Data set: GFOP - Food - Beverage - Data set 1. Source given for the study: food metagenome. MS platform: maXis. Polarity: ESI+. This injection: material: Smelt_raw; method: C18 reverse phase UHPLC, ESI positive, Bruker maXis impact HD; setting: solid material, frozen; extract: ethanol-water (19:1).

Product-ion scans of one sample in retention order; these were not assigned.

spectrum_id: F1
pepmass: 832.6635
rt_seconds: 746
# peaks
(832.436,0.011) (832.475,0.014) (832.666,1.000)

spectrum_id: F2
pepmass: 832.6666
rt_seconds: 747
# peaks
(832.493,0.013) (832.666,1.000)

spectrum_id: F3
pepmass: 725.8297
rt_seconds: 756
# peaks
(380.246,0.036) (685.434,0.098) (686.441,0.048) (725.829,1.000)

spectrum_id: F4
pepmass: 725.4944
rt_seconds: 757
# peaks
(685.433,0.130) (722.481,0.046) (725.494,1.000)

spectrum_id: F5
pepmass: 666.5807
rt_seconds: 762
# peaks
(510.568,0.083) (666.582,1.000)

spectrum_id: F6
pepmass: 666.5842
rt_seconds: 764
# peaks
(510.563,0.093) (663.443,0.066) (666.581,1.000)

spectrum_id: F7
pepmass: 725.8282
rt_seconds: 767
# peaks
(135.002,0.019) (685.436,0.048) (686.442,0.024) (725.831,1.000)

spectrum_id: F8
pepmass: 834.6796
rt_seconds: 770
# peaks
(833.670,0.010) (834.500,0.020) (834.682,1.000)

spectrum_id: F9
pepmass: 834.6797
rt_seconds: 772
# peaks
(834.514,0.023) (834.679,1.000)
